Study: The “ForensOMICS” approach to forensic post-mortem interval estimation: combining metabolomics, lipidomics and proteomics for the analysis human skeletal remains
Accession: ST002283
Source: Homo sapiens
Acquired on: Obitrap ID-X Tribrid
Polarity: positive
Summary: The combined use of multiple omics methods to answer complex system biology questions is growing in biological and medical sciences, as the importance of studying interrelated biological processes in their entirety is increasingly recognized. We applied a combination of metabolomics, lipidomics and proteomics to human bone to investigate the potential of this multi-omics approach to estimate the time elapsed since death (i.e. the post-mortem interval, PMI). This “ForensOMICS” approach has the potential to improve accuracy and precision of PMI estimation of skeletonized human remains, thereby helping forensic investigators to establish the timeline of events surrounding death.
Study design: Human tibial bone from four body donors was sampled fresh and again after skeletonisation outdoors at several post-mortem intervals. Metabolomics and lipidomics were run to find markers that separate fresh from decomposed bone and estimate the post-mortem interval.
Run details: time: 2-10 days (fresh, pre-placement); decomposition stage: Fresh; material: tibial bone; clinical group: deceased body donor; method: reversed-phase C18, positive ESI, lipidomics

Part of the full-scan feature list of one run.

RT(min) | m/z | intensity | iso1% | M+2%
10.26 | 981.2820 | 6.5e5 | 90 | 43
10.26 | 980.2804 | 6.4e5 | - | -
10.26 | 716.5177 | 5.6e5 | - | -
10.27 | 967.8025 | 9.3e5 | - | -
10.29 | 876.7670 | 3.5e6 | 52 | -
10.29 | 926.8022 | 2.2e6 | 70 | 28
10.29 | 966.7982 | 1.3e6 | - | -
10.29 | 980.8502 | 1.2e6 | - | -
10.29 | 840.7580 | 7.4e5 | - | -
10.29 | 922.8126 | 6.6e5 | - | -
10.30 | 895.7385 | 3.3e6 | 64 | -
10.30 | 911.8084 | 2.5e6 | - | -
10.30 | 1010.8604 | 2.3e6 | - | -
10.30 | 902.7831 | 2.0e6 | - | -
10.30 | 982.8112 | 1.4e6 | 59 | -
10.30 | 894.8082 | 8.8e5 | - | -
10.30 | 1038.8912 | 8.0e5 | - | -
10.30 | 859.7025 | 7.7e5 | - | -
10.30 | 945.7936 | 6.8e5 | - | -
10.30 | 1012.8688 | 6.6e5 | 45 | -
10.30 | 865.6911 | 6.5e5 | - | -
10.30 | 985.8462 | 5.5e5 | - | -
10.30 | 1015.8198 | 5.3e5 | 74 | -
10.32 | 944.7874 | 6.9e5 | - | -
10.34 | 884.7824 | 1.3e6 | - | -
10.34 | 824.6997 | 9.3e5 | 56 | -
10.34 | 722.6315 | 8.0e5 | 53 | -
10.34 | 912.8151 | 5.3e5 | - | -
10.38 | 903.7866 | 1.3e6 | - | -
10.38 | 906.8628 | 1.2e6 | 62 | -
10.38 | 907.8869 | 1.2e6 | - | -
10.38 | 873.7471 | 9.0e5 | - | -
10.38 | 899.1338 | 8.9e5 | - | -
10.38 | 914.5186 | 7.8e5 | - | -
10.38 | 993.7518 | 5.4e5 | - | -
10.39 | 778.5494 | 6.2e5 | - | -
10.40 | 425.3687 | 5.3e5 | - | -
10.40 | 866.1003 | 7.0e5 | - | -
10.40 | 989.8600 | 6.6e5 | - | -
10.41 | 927.7084 | 8.3e5 | - | -
10.42 | 698.6097 | 7.4e5 | - | -
10.43 | 523.4739 | 6.4e5 | - | -
10.44 | 1011.8637 | 1.3e6 | - | -
10.44 | 615.4918 | 1.2e6 | - | -
10.44 | 836.5891 | 9.6e5 | - | -
10.44 | 1036.7741 | 9.5e5 | - | -
10.44 | 573.4894 | 8.0e5 | - | -
10.44 | 876.6631 | 6.0e5 | - | -
10.45 | 858.1028 | 1.8e6 | - | -
10.45 | 734.0221 | 1.6e6 | - | -
10.45 | 684.6153 | 1.1e6 | - | -
10.45 | 846.7575 | 7.8e5 | - | -
10.45 | 800.5614 | 7.3e5 | - | -
10.45 | 920.6900 | 6.2e5 | - | -
10.45 | 797.6676 | 6.2e5 | - | -
10.45 | 771.0526 | 5.4e5 | - | -
10.45 | 979.8405 | 5.3e5 | - | -
10.46 | 847.7601 | 6.9e5 | - | -
10.47 | 912.7322 | 2.0e6 | - | -
10.47 | 966.8361 | 7.6e5 | - | -
10.48 | 710.6325 | 3.7e6 | 41 | 15
10.48 | 699.5978 | 2.1e6 | 49 | -
10.48 | 974.8385 | 1.4e6 | 60 | -
10.50 | 840.7303 | 1.5e6 | 56 | 35
10.50 | 969.8525 | 9.0e5 | - | -
10.50 | 820.6013 | 5.7e5 | - | -
10.50 | 602.4452 | 5.7e5 | - | -
10.51 | 968.8482 | 9.0e5 | - | -
10.51 | 1081.8032 | 5.9e5 | - | -
10.51 | 924.8177 | 5.7e5 | - | -
10.51 | 865.5982 | 5.2e5 | - | -
10.52 | 920.8215 | 2.1e6 | - | -
10.52 | 896.7866 | 1.3e6 | - | -
10.52 | 603.5366 | 5.3e5 | - | -
10.53 | 868.7608 | 1.8e6 | 48 | -
10.53 | 872.7760 | 1.7e6 | 65 | -
10.53 | 738.6573 | 1.2e6 | - | -
10.53 | 599.5052 | 8.4e5 | 50 | -
10.53 | 953.7232 | 7.1e5 | 66 | -
10.53 | 648.5816 | 6.8e5 | - | -
10.53 | 899.7940 | 6.6e5 | - | -
10.53 | 664.6049 | 6.5e5 | 65 | -
10.54 | 369.3534 | 2.0e6 | 31 | -
10.54 | 875.7559 | 9.5e5 | - | -
10.55 | 367.3378 | 2.6e6 | 30 | -
10.55 | 647.5781 | 1.5e6 | - | -
10.55 | 867.7483 | 1.1e6 | - | -
10.55 | 999.8258 | 6.0e5 | - | -
10.55 | 800.5625 | 5.7e5 | - | -
10.56 | 764.6753 | 1.6e6 | 43 | -
10.56 | 810.7199 | 1.4e6 | 51 | 23
10.56 | 1022.8963 | 8.8e5 | 45 | -
10.57 | 922.8045 | 2.6e6 | - | -
10.57 | 948.7204 | 8.8e5 | 62 | -
10.57 | 1052.7690 | 8.0e5 | - | -
10.57 | 1096.7950 | 7.6e5 | 52 | -
10.57 | 1169.8559 | 7.0e5 | - | -
10.57 | 1055.3002 | 7.0e5 | 101 | 57
10.57 | 1054.2990 | 6.1e5 | - | -
10.58 | 900.7674 | 1.1e6 | 58 | -
10.59 | 844.0878 | 7.9e5 | - | -
10.60 | 921.7516 | 2.0e6 | - | -
10.61 | 880.6187 | 5.4e5 | - | -
10.61 | 986.8392 | 1.3e6 | 58 | -
10.61 | 984.8238 | 1.1e6 | - | -
10.61 | 923.8102 | 1.1e6 | - | -
10.61 | 834.6175 | 1.0e6 | - | -
10.61 | 703.5423 | 9.4e5 | - | -
10.61 | 860.6685 | 9.4e5 | - | -
10.61 | 821.5722 | 8.8e5 | 49 | -
10.61 | 967.8132 | 7.5e5 | - | -
10.61 | 526.3969 | 7.3e5 | - | -
10.61 | 1007.8356 | 5.9e5 | - | -
10.62 | 948.8237 | 2.4e6 | 74 | -
10.62 | 845.7248 | 2.3e6 | 61 | -
10.62 | 790.6917 | 1.2e6 | 56 | -
10.62 | 867.7061 | 7.1e5 | - | -
10.62 | 980.8114 | 7.0e5 | - | -
10.62 | 804.6734 | 6.3e5 | 66 | -
10.62 | 1008.8433 | 6.3e5 | - | -
10.63 | 788.6783 | 2.9e6 | - | -
10.63 | 893.7214 | 1.8e6 | 49 | -
10.64 | 663.5732 | 2.8e6 | 62 | 19
10.64 | 708.6311 | 1.5e6 | 53 | -
10.64 | 664.6627 | 9.1e5 | - | -
10.67 | 789.6817 | 1.5e6 | - | -
10.67 | 981.8226 | 7.2e5 | - | -
10.67 | 652.6623 | 6.9e5 | - | -
10.67 | 816.7072 | 6.0e5 | - | -
10.67 | 852.7671 | 5.7e5 | 73 | -
10.68 | 660.4867 | 1.5e6 | - | -
10.68 | 483.4104 | 1.2e6 | - | -
10.68 | 363.3121 | 9.1e5 | - | -
10.68 | 822.0741 | 8.4e5 | - | -
10.68 | 668.4844 | 7.4e5 | - | -
10.68 | 905.7619 | 6.2e5 | - | -
10.69 | 878.7822 | 2.4e6 | 63 | -
10.69 | 946.8050 | 1.8e6 | 94 | -
10.69 | 923.6390 | 6.0e5 | - | -
10.69 | 388.2562 | 5.5e5 | - | -
10.71 | 929.7218 | 5.2e5 | - | -
10.72 | 887.7338 | 8.8e5 | - | -
10.73 | 814.6937 | 1.5e6 | - | -
10.73 | 646.4707 | 8.5e5 | - | -
10.74 | 904.7980 | 2.5e6 | 57 | -
10.74 | 973.8275 | 8.0e5 | - | -
10.76 | 972.8246 | 1.0e6 | - | -
10.76 | 904.7579 | 5.4e5 | - | -
10.76 | 939.8338 | 1.4e6 | - | -
10.76 | 482.3712 | 5.3e5 | - | -
10.77 | 724.6470 | 2.0e6 | 41 | -
10.77 | 750.6626 | 1.5e6 | 57 | -
10.77 | 815.6971 | 9.8e5 | - | -
10.77 | 908.8784 | 5.6e5 | - | -
10.80 | 919.7360 | 1.2e6 | - | -
10.80 | 850.7513 | 8.3e5 | 79 | -
10.81 | 941.7705 | 7.9e5 | - | -
10.82 | 854.7455 | 1.1e6 | - | -
10.82 | 931.7794 | 7.0e5 | - | -
10.82 | 920.7415 | 6.0e5 | - | -
10.85 | 1037.7774 | 5.6e5 | 31 | -
10.86 | 988.8553 | 2.9e6 | 76 | -
10.86 | 922.8071 | 2.0e6 | - | -
10.86 | 877.7707 | 1.3e6 | - | -
10.86 | 901.6272 | 1.2e6 | 67 | -
10.86 | 868.7574 | 1.1e6 | - | -
10.86 | 1130.3177 | 1.1e6 | 56 | 33
10.86 | 840.7094 | 1.1e6 | - | -
10.86 | 968.8270 | 8.5e5 | 88 | -
10.86 | 985.8262 | 7.7e5 | - | -
10.86 | 1128.3183 | 7.3e5 | - | -
10.86 | 870.7675 | 5.5e5 | - | -
10.86 | 1012.8594 | 5.5e5 | - | -
10.88 | 930.8141 | 1.0e6 | 78 | -
10.88 | 1129.3181 | 7.4e5 | - | -
10.88 | 955.7384 | 6.5e5 | - | -
10.89 | 601.5210 | 1.5e6 | 51 | -
10.89 | 874.7879 | 1.3e6 | - | -
10.89 | 903.7861 | 8.9e5 | - | -
10.90 | 756.5368 | 7.8e5 | - | -
10.91 | 885.7843 | 1.1e6 | - | -
10.91 | 551.5051 | 7.3e5 | - | -
10.92 | 875.7910 | 9.9e5 | - | -
10.92 | 900.8048 | 9.3e5 | 82 | -
10.93 | 923.7681 | 3.2e6 | 57 | -
10.93 | 951.8428 | 9.6e5 | - | -
10.93 | 577.5212 | 5.5e5 | 55 | -
10.95 | 842.7463 | 5.3e5 | 72 | -
10.99 | 712.6473 | 3.5e6 | 43 | 12
10.99 | 896.7925 | 3.2e6 | 57 | 18
10.99 | 895.7809 | 1.7e6 | - | -
10.99 | 743.6183 | 5.5e5 | 57 | -
11.00 | 894.7721 | 1.8e6 | - | -
11.00 | 873.7558 | 1.7e6 | 51 | 19
11.00 | 856.7044 | 1.7e6 | 63 | 24
11.00 | 950.8383 | 1.5e6 | - | -
11.00 | 972.8600 | 1.1e6 | - | -
11.00 | 911.7551 | 6.7e5 | - | -
11.00 | 678.6780 | 6.7e5 | 46 | -
11.00 | 535.9040 | 5.5e5 | - | -
11.02 | 882.7202 | 3.3e6 | 65 | -
11.03 | 921.7543 | 2.3e6 | - | -
11.03 | 899.7671 | 2.0e6 | - | -
11.03 | 920.7598 | 7.2e5 | - | -
11.03 | 973.8643 | 6.8e5 | - | -
11.04 | 869.7222 | 1.8e6 | 57 | -
11.04 | 909.7393 | 1.7e6 | 77 | -
11.04 | 769.6340 | 1.1e6 | 53 | -
11.04 | 936.7672 | 5.9e5 | 65 | -
11.06 | 906.8138 | 1.4e6 | 66 | -
11.07 | 908.7358 | 2.8e6 | - | -
11.07 | 895.7383 | 2.6e6 | - | -
11.07 | 795.6496 | 1.1e6 | 57 | -
11.09 | 896.7421 | 1.8e6 | - | -
11.10 | 948.8233 | 2.4e6 | - | -
11.10 | 900.7751 | 1.1e6 | - | -
11.10 | 821.6653 | 1.0e6 | 53 | 22
11.13 | 974.8407 | 2.2e6 | - | -
11.13 | 949.8279 | 1.7e6 | - | -
11.13 | 622.1070 | 5.2e5 | - | -
11.14 | 911.8125 | 3.6e6 | 31 | 7
11.14 | 976.8545 | 2.1e6 | - | -
11.14 | 422.3861 | 6.0e5 | - | -
11.14 | 858.6048 | 5.7e5 | - | -
11.17 | 915.7679 | 5.3e5 | - | -
11.18 | 941.7813 | 2.4e6 | 34 | -
11.18 | 990.8714 | 1.9e6 | 68 | 23
11.18 | 922.7618 | 1.7e6 | - | -
11.18 | 975.8438 | 1.7e6 | - | -
11.18 | 923.8469 | 1.5e6 | - | -
11.18 | 1002.8718 | 1.3e6 | 51 | -
11.18 | 977.8588 | 1.3e6 | 66 | -
11.18 | 970.8443 | 1.2e6 | 67 | -
11.18 | 992.7475 | 9.3e5 | - | -
11.18 | 933.8334 | 8.7e5 | - | -
11.18 | 708.5138 | 6.7e5 | - | -
11.18 | 1008.7430 | 6.0e5 | - | -
11.18 | 967.8003 | 6.0e5 | - | -
11.18 | 1014.8722 | 5.9e5 | 61 | -
11.18 | 1096.7962 | 5.7e5 | - | -
11.18 | 847.6808 | 5.5e5 | 56 | -
11.18 | 802.7670 | 5.5e5 | 59 | -
11.18 | 880.7969 | 5.4e5 | - | -
11.22 | 752.6785 | 1.7e6 | 48 | 23
11.25 | 778.6944 | 2.5e6 | 57 | -
11.27 | 804.7099 | 2.6e6 | 62 | -
11.27 | 710.6470 | 6.9e5 | 41 | -
11.28 | 896.7675 | 2.9e6 | - | -
11.28 | 858.7200 | 2.1e6 | 62 | -
11.28 | 886.7487 | 1.6e6 | 57 | -
11.28 | 878.7828 | 1.5e6 | 57 | -
11.28 | 806.7238 | 1.4e6 | 58 | 14
11.28 | 932.8298 | 1.3e6 | - | -
11.28 | 832.7036 | 5.6e5 | 47 | -
11.28 | 979.8741 | 5.3e5 | 43 | -
11.29 | 898.7745 | 6.2e5 | - | -
11.31 | 925.7862 | 1.6e6 | - | -
11.31 | 832.7404 | 1.2e6 | 55 | -
11.32 | 922.7785 | 3.1e6 | - | -
11.36 | 830.7256 | 1.3e6 | 61 | -
11.36 | 885.7914 | 5.9e5 | 66 | -
11.37 | 950.8023 | 1.7e6 | 65 | -
11.37 | 948.7903 | 1.5e6 | 63 | -
11.37 | 974.8770 | 1.0e6 | 70 | 24
11.37 | 926.7892 | 9.5e5 | - | -
11.37 | 858.7573 | 8.6e5 | 47 | 16
11.37 | 976.8199 | 8.1e5 | 88 | 28
11.42 | 912.7644 | 3.5e6 | 49 | -
11.42 | 938.7824 | 2.3e6 | 56 | 29
11.42 | 856.7412 | 8.9e5 | 58 | -
11.43 | 769.7090 | 2.5e6 | 25 | -
11.45 | 771.6494 | 1.9e6 | 54 | 15
11.45 | 906.7765 | 7.2e5 | - | -
11.45 | 932.7903 | 6.4e5 | - | -
11.48 | 897.7539 | 3.4e6 | 67 | -
11.48 | 923.7709 | 2.4e6 | 59 | -
11.49 | 797.6648 | 3.3e6 | 52 | 23
11.49 | 924.1416 | 6.3e5 | - | -
11.49 | 964.7160 | 6.2e5 | - | -
11.49 | 945.6521 | 6.2e5 | 59 | -
11.49 | 533.7196 | 5.8e5 | - | -
11.49 | 849.7665 | 1.2e6 | - | -
11.49 | 549.9194 | 8.4e5 | - | -
11.49 | 594.4471 | 5.8e5 | - | -
11.49 | 771.0532 | 5.2e5 | - | -
11.51 | 888.7651 | 5.3e5 | - | -
11.54 | 823.6804 | 3.6e6 | 66 | 18
11.54 | 818.8163 | 7.3e5 | - | -
11.54 | 861.7751 | 6.8e5 | - | -
11.58 | 849.6959 | 3.3e6 | 63 | 26
11.58 | 887.7909 | 6.3e5 | - | -
11.61 | 746.5650 | 3.2e6 | 30 | -
11.61 | 791.5620 | 2.9e6 | - | -
11.61 | 644.4966 | 2.7e6 | 37 | -
11.61 | 688.5230 | 2.6e6 | 29 | -
11.61 | 424.3654 | 2.3e6 | - | -
11.61 | 813.5756 | 2.1e6 | - | -
11.61 | 790.5915 | 2.1e6 | 28 | -
11.61 | 540.4489 | 1.9e6 | 32 | -
11.61 | 496.4229 | 1.8e6 | 31 | -
11.61 | 884.7363 | 1.7e6 | - | -
11.61 | 866.7826 | 1.6e6 | 54 | -
11.61 | 890.7830 | 1.6e6 | - | -
11.61 | 593.9456 | 1.5e6 | - | -
11.61 | 732.5491 | 1.5e6 | 43 | -
11.61 | 1080.8019 | 1.5e6 | 58 | -
11.61 | 1036.7746 | 1.5e6 | 65 | -
11.61 | 584.4754 | 1.5e6 | 37 | -
11.61 | 799.5600 | 1.4e6 | 93 | -
11.61 | 857.6013 | 1.4e6 | 94 | -
11.61 | 1124.8272 | 1.3e6 | 53 | 25
11.61 | 834.6174 | 1.3e6 | - | -
11.61 | 628.5015 | 1.3e6 | 30 | -
11.61 | 868.7411 | 1.2e6 | - | -
11.61 | 992.7479 | 1.2e6 | 60 | -
11.61 | 948.7212 | 1.2e6 | 57 | -
11.61 | 628.4655 | 1.2e6 | - | -
11.61 | 904.6945 | 1.2e6 | 46 | -
11.61 | 672.4922 | 1.2e6 | - | -
11.61 | 672.5285 | 1.1e6 | 38 | -
11.61 | 895.8129 | 1.1e6 | - | -
11.61 | 584.4387 | 1.1e6 | 31 | -
11.61 | 917.8024 | 1.1e6 | - | -
11.61 | 804.7826 | 1.1e6 | 60 | 23
11.61 | 1168.8538 | 1.1e6 | 98 | -
11.61 | 776.5752 | 1.0e6 | - | -
11.61 | 816.6432 | 1.0e6 | 44 | -
11.61 | 860.6690 | 1.0e6 | - | -
11.61 | 469.3949 | 9.8e5 | - | -
11.61 | 712.5108 | 9.8e5 | - | -
11.61 | 878.6435 | 9.4e5 | - | -
11.61 | 690.4976 | 9.0e5 | - | -
11.61 | 1052.7693 | 8.8e5 | 62 | -
11.61 | 1096.7956 | 8.7e5 | 61 | -
11.61 | 964.7172 | 8.6e5 | 55 | -
11.61 | 772.6167 | 8.5e5 | 38 | -
11.61 | 920.6897 | 8.2e5 | 62 | -
11.61 | 1008.7434 | 8.1e5 | 61 | -
11.61 | 728.5911 | 8.0e5 | 60 | -
11.61 | 388.2562 | 7.8e5 | - | -
11.61 | 408.3703 | 7.2e5 | - | -
11.61 | 716.5543 | 7.2e5 | 65 | -
11.61 | 778.5496 | 6.9e5 | - | -
11.61 | 734.5239 | 6.8e5 | - | -
11.61 | 820.6010 | 6.8e5 | - | -
11.61 | 421.3544 | 6.3e5 | - | -
11.61 | 832.6381 | 6.3e5 | 58 | -
11.61 | 788.6125 | 6.3e5 | - | -
11.61 | 640.5382 | 5.7e5 | - | -
11.61 | 554.4287 | 5.6e5 | - | -
11.61 | 476.3083 | 5.5e5 | - | -
11.61 | 760.5803 | 5.4e5 | - | -
11.63 | 645.9695 | 1.6e6 | - | -
11.63 | 916.7992 | 1.5e6 | - | -
11.63 | 777.5462 | 1.4e6 | 95 | -
11.63 | 814.5789 | 1.2e6 | - | -
11.63 | 496.3866 | 1.1e6 | - | -
11.63 | 891.7870 | 1.0e6 | - | -
11.63 | 822.0745 | 8.3e5 | - | -
11.63 | 756.5370 | 7.9e5 | - | -
11.63 | 843.5855 | 7.6e5 | - | -
11.63 | 1140.8218 | 6.4e5 | - | -
11.63 | 922.6700 | 5.7e5 | - | -
11.63 | 934.8067 | 5.6e5 | - | -
11.63 | 793.0662 | 5.2e5 | - | -
11.65 | 875.7117 | 3.6e6 | 70 | 20
11.65 | 769.5493 | 3.1e6 | 47 | -
11.65 | 901.7272 | 2.8e6 | 58 | 23
11.65 | 615.9588 | 2.1e6 | - | -
11.65 | 623.4545 | 2.0e6 | - | -
11.65 | 952.8187 | 1.8e6 | - | -
11.65 | 835.5880 | 1.6e6 | 47 | -
11.65 | 912.8036 | 1.1e6 | 45 | -
11.65 | 879.6137 | 9.6e5 | 112 | -
11.65 | 906.8129 | 8.3e5 | 43 | -
11.65 | 901.6277 | 7.0e5 | 101 | -
11.65 | 891.6855 | 6.8e5 | 55 | -
11.65 | 800.5631 | 6.4e5 | - | -
11.65 | 422.3860 | 6.1e5 | - | -
11.65 | 548.3953 | 6.1e5 | - | -
11.65 | 938.8338 | 6.0e5 | - | -
11.65 | 1184.8486 | 5.7e5 | - | -
11.65 | 622.1075 | 5.3e5 | - | -
11.69 | 920.7717 | 3.0e6 | 67 | -
11.69 | 948.8010 | 1.3e6 | 71 | -
11.69 | 754.6939 | 1.1e6 | 55 | -
11.69 | 947.7909 | 9.2e5 | - | -
11.69 | 930.8141 | 6.7e5 | - | -
11.69 | 931.8173 | 6.5e5 | 88 | -
11.70 | 808.7366 | 3.4e6 | 38 | 13
11.70 | 946.7892 | 9.5e5 | - | -
11.70 | 936.7669 | 7.6e5 | - | -
11.75 | 862.7788 | 1.6e6 | - | -
11.75 | 837.6961 | 1.3e6 | 49 | 19
11.75 | 978.8355 | 1.1e6 | - | -
11.75 | 953.8230 | 9.4e5 | 44 | -
11.75 | 811.6807 | 7.2e5 | 66 | -
11.75 | 958.8440 | 5.9e5 | - | -
11.76 | 940.7984 | 3.4e6 | 66 | 26
11.76 | 505.3919 | 7.4e5 | - | -
